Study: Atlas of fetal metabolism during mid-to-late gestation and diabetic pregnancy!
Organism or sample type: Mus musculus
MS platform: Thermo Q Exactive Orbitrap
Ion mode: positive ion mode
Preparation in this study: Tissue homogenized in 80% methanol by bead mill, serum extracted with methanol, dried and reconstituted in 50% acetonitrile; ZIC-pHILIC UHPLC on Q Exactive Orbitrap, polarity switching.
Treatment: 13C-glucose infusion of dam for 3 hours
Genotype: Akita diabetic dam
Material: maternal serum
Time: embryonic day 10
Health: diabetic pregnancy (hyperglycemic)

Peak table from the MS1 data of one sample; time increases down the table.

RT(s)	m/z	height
1380	242.2469	2.1e4
1380	396.9144	1.9e4
1380	222.1845	1.9e4
1380	370.9806	1.9e4
1380	616.1743	1.8e4
1380	156.1379	1.7e4
1380	165.1019	1.4e4
1380	154.1222	1.4e4
1380	230.1169	1.3e4
1380	545.9970	1.1e4
1380	170.1535	1.1e4
1380	166.1223	1.0e4
1380	168.1378	1.0e4
1380	129.1272	1.0e4
1380	178.1221	9.9e3
1383	249.1953	1.8e5
1383	169.1331	8.5e4
1383	236.0730	5.3e4
1383	181.1330	3.1e4
1383	180.1014	3.1e4
1383	433.3555	2.7e4
1383	391.9590	1.9e4
1383	162.0909	1.8e4
1383	226.1219	1.8e4
1383	247.1795	1.3e4
1383	122.0963	1.1e4
1383	164.1066	1.0e4
1383	221.0163	8.4e3
1386	220.1325	9.9e4
1386	202.1221	8.6e4
1386	195.1851	3.0e4
1386	284.1957	2.9e4
1386	181.1694	2.5e4
1386	236.2002	2.0e4
1386	245.2004	2.0e4
1386	184.1691	1.8e4
1386	203.0521	1.7e4
1386	117.1386	1.4e4
1386	136.1118	1.2e4
1386	106.0864	1.1e4
1386	150.0910	1.0e4
1386	261.1950	8.8e3
1386	250.1905	8.3e3
1390	158.0960	3.5e4
1390	299.3045	3.3e4
1390	226.1584	1.9e4
1390	504.3215	1.8e4
1390	139.1226	1.4e4
1390	147.0760	1.4e4
1390	219.1484	1.2e4
1390	331.0434	1.0e4
1390	313.3200	9.8e3
1390	297.2889	9.4e3
1390	614.5692	9.0e3
1393	246.2419	2.6e5
1393	122.0599	9.3e4
1393	218.2107	8.1e4
1393	144.0804	2.4e4
1393	315.0785	1.5e4
1393	195.1125	1.2e4
1393	192.1013	8.1e3
1393	130.0649	6.8e3
1393	234.0904	6.0e3
1397	198.0547	1.1e4
1397	212.1167	8.9e3
1397	212.1352	8.0e3
1397	147.0548	6.4e3
1400	122.0269	7.0e3
1400	642.6006	5.8e3
1400	226.0970	4.7e3
1404	138.0658	2.3e4
1404	171.0885	7.2e3
1408	212.0776	5.0e3
1408	85.0512	4.4e3
1408	143.0699	3.8e3
1408	169.0014	3.6e3
1411	212.1741	2.8e4
1415	270.3143	7.5e3
1415	180.9811	5.7e3
1415	298.3457	5.4e3
1415	193.1694	4.8e3
1418	295.9716	7.2e3
1418	145.9851	6.7e3
1418	347.0154	6.4e3
1418	200.9675	5.9e3
1418	164.9702	3.9e3
1422	242.2832	2.3e4
1422	214.2521	1.7e4
1426	178.9857	1.5e4
1426	213.1951	5.3e3
1426	186.9520	3.9e3
1429	193.0013	2.1e4
1429	194.1284	4.5e3
1429	495.9325	4.1e3
1433	346.0189	9.8e3
1433	194.9967	8.7e3
1433	195.1373	4.0e3
1433	217.0813	3.9e3
1433	518.8985	3.3e3
1440	346.0079	6.5e3
1444	872.7669	1.0e4
1444	898.7814	4.3e3
1444	237.1847	3.7e3
1447	874.7820	1.8e4
1447	244.2623	5.6e3
1447	902.8123	5.4e3
1447	241.2154	4.9e3
1447	179.1061	4.7e3
1447	338.8826	4.6e3
1447	247.2257	4.0e3
1447	196.0123	4.0e3
1447	500.8881	3.8e3
1451	171.1486	2.9e5
1451	876.7961	1.3e4
1451	212.1160	8.0e3
1451	212.0706	6.4e3
1451	251.1267	5.3e3
1451	144.0804	3.7e3
1454	900.7975	6.3e3
1454	227.1631	5.4e3
1454	215.2107	3.6e3
1454	161.0956	3.4e3
1458	199.1323	4.9e3
1458	129.0657	4.0e3
1458	388.3403	3.6e3
1462	877.8007	7.4e3
1476	257.2210	4.3e3
1476	452.3928	3.4e3
1480	408.3668	4.7e3
1480	230.1170	3.7e3
1483	212.0127	2.6e4
1483	201.1479	4.8e3
1487	212.1744	2.7e4
1487	232.1899	4.2e3
1487	243.1945	4.1e3
1491	258.2782	6.4e3
1494	212.0759	7.1e3
1498	138.0910	4.6e3
1498	324.1429	4.6e3
1498	265.1654	4.0e3
1498	416.2133	3.7e3
1501	241.1438	4.3e3
1501	258.2053	4.3e3
1501	209.1936	4.2e3
1501	159.1014	3.7e3
1505	269.2099	3.7e3
1509	137.0957	4.0e3
1512	154.1221	4.3e3
1512	331.1721	4.2e3
1516	230.2470	6.5e4
1516	194.1536	6.0e3
1516	137.0246	4.3e3
1523	304.2986	1.3e4
1523	409.2429	7.1e3
1523	270.2781	4.1e3
1526	167.0812	4.5e3
1526	188.0913	4.4e3
1526	195.1373	3.8e3
1530	171.1733	1.1e4
1530	171.1198	7.3e3
1530	215.1569	5.1e3
1530	251.1996	4.6e3
1530	390.9623	4.5e3
1534	144.0804	4.5e3
1534	200.1719	4.5e3
1534	306.2989	3.9e3
1537	171.1060	5.3e3
1537	371.3141	4.4e3
1537	140.0702	4.1e3
1541	228.2677	9.0e3
1541	344.0329	5.3e3
1541	341.2167	5.0e3
1541	194.1285	4.8e3
1541	316.2832	4.4e3
1541	138.0546	4.3e3
1541	237.1847	4.0e3
1544	202.2159	3.0e4
1544	91.0546	6.1e3
1544	171.1043	5.9e3
1548	111.1169	4.4e3
1548	209.0594	4.4e3
1548	145.9851	4.0e3
1548	309.1796	3.9e3
1551	240.1222	4.0e3
1551	452.3929	3.9e3
1555	214.2522	5.1e3
1555	316.1604	4.0e3
1558	241.1437	3.8e3
1558	570.4553	3.8e3
1562	226.0971	4.7e3
1562	195.1374	4.6e3
1565	215.1017	4.4e3
1572	212.0735	8.3e3
1572	212.0666	7.4e3
1572	143.0699	5.3e3
1572	268.1532	4.3e3
1576	229.1260	4.0e3
1580	212.0539	8.4e3
1580	155.1426	5.5e3
1583	186.2211	3.4e4
